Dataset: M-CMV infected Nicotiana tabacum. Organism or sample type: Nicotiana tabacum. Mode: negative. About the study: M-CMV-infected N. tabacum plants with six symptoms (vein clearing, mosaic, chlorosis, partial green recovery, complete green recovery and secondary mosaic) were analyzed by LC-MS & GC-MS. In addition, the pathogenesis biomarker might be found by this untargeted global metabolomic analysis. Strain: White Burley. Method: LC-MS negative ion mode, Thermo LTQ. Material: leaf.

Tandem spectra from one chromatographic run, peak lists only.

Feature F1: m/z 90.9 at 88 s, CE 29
peaks <- data.frame(mz = c(90.7, 77.0, 61.0),
  intensity = c(100, 1, 1))

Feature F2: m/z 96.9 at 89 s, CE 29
peaks <- data.frame(mz = c(96.7, 52.8),
  intensity = c(100, 3))

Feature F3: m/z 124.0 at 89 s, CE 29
peaks <- data.frame(mz = c(123.8, 105.0, 103.8, 79.7, 61.8),
  intensity = c(24, 8, 3, 82, 100))

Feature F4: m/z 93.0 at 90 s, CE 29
peaks <- data.frame(mz = c(92.8, 72.9),
  intensity = c(100, 1))

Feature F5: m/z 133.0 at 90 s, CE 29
peaks <- data.frame(mz = c(132.9, 114.9),
  intensity = c(100, 1))

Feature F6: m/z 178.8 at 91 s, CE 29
peaks <- data.frame(mz = c(160.9, 148.8, 142.9, 134.6, 132.9, 131.1, 118.8, 112.9, 106.7, 88.9),
  intensity = c(38, 4, 23, 100, 45, 5, 17, 5, 4, 14))

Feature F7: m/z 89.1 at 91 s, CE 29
peaks <- data.frame(mz = c(88.7, 87.8),
  intensity = c(100, 8))

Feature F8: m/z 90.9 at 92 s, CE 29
peaks <- data.frame(mz = c(90.8, 90.0),
  intensity = c(100, 12))

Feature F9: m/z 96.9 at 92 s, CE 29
peaks <- data.frame(mz = c(96.7, 52.7),
  intensity = c(100, 3))

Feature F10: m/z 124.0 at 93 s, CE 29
peaks <- data.frame(mz = c(123.8, 104.8, 79.6, 61.7),
  intensity = c(26, 10, 77, 100))

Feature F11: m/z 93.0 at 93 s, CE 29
peaks <- data.frame(mz = c(92.8, 73.9, 61.9, 60.0),
  intensity = c(100, 1, 1, 1))

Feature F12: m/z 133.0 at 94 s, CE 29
peaks <- data.frame(mz = c(132.9, 114.9),
  intensity = c(100, 3))

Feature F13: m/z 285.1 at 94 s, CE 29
peaks <- data.frame(mz = c(225.1, 164.9, 163.0, 153.9, 152.8, 151.9, 150.9, 108.9),
  intensity = c(3, 6, 4, 7, 100, 18, 3, 4))

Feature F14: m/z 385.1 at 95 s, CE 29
peaks <- data.frame(mz = c(222.9),
  intensity = c(100))

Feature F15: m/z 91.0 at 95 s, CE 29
peaks <- data.frame(mz = c(90.7, 60.0),
  intensity = c(100, 1))

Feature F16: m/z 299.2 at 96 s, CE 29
peaks <- data.frame(mz = c(136.9),
  intensity = c(100))

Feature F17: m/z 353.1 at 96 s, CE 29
peaks <- data.frame(mz = c(191.0, 179.0),
  intensity = c(100, 6))

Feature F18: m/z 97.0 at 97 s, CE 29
peaks <- data.frame(mz = c(96.7, 52.7),
  intensity = c(100, 3))

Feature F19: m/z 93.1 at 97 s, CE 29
peaks <- data.frame(mz = c(92.8, 60.9),
  intensity = c(100, 1))

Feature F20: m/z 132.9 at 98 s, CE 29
peaks <- data.frame(mz = c(133.0, 114.9),
  intensity = c(100, 3))

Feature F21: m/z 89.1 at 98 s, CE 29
peaks <- data.frame(mz = c(88.8, 75.9, 74.9, 59.0),
  intensity = c(100, 1, 1, 1))

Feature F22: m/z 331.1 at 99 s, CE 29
peaks <- data.frame(mz = c(314.0, 313.1, 210.9, 180.9, 168.8, 167.9, 166.8, 149.9, 124.9),
  intensity = c(12, 100, 8, 5, 26, 59, 11, 4, 18))

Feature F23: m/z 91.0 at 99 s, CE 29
peaks <- data.frame(mz = c(90.7, 58.9),
  intensity = c(100, 1))

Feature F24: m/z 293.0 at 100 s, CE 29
peaks <- data.frame(mz = c(172.9, 131.9, 130.8, 118.9, 112.8, 100.8),
  intensity = c(8, 6, 100, 4, 7, 4))

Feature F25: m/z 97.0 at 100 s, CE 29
peaks <- data.frame(mz = c(96.6, 52.7),
  intensity = c(100, 3))

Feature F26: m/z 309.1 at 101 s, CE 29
peaks <- data.frame(mz = c(265.0, 248.9, 223.0, 205.0, 161.0),
  intensity = c(18, 34, 7, 100, 22))

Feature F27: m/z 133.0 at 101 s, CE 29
peaks <- data.frame(mz = c(132.9, 115.0),
  intensity = c(100, 4))

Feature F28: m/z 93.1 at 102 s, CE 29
peaks <- data.frame(mz = c(92.9, 73.1),
  intensity = c(100, 1))

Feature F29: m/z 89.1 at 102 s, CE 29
peaks <- data.frame(mz = c(88.8, 88.0),
  intensity = c(100, 9))

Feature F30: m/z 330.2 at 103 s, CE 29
peaks <- data.frame(mz = c(313.2, 312.2),
  intensity = c(10, 100))

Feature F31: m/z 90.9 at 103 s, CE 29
peaks <- data.frame(mz = c(90.8, 76.9),
  intensity = c(100, 1))

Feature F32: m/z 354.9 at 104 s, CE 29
peaks <- data.frame(mz = c(311.1),
  intensity = c(100))

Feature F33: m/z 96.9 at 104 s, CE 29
peaks <- data.frame(mz = c(96.7, 52.8),
  intensity = c(100, 3))

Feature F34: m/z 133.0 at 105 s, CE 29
peaks <- data.frame(mz = c(132.9, 114.8),
  intensity = c(100, 5))

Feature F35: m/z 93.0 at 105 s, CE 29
peaks <- data.frame(mz = c(92.8, 61.9, 59.9),
  intensity = c(100, 1, 1))

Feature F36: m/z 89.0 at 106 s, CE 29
peaks <- data.frame(mz = c(88.9, 88.2),
  intensity = c(100, 18))

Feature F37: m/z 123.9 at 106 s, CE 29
peaks <- data.frame(mz = c(123.8, 104.8, 79.6, 61.7),
  intensity = c(30, 11, 78, 100))

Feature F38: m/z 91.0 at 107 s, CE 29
peaks <- data.frame(mz = c(90.7, 76.9, 75.9),
  intensity = c(100, 1, 1))

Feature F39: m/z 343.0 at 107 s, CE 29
peaks <- data.frame(mz = c(329.3, 328.1, 235.1, 181.9, 180.9, 166.0, 164.9, 148.9, 128.7, 122.9, 107.8),
  intensity = c(7, 37, 4, 11, 100, 19, 3, 7, 4, 8, 3))

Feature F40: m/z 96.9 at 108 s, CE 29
peaks <- data.frame(mz = c(96.7, 52.7),
  intensity = c(100, 3))
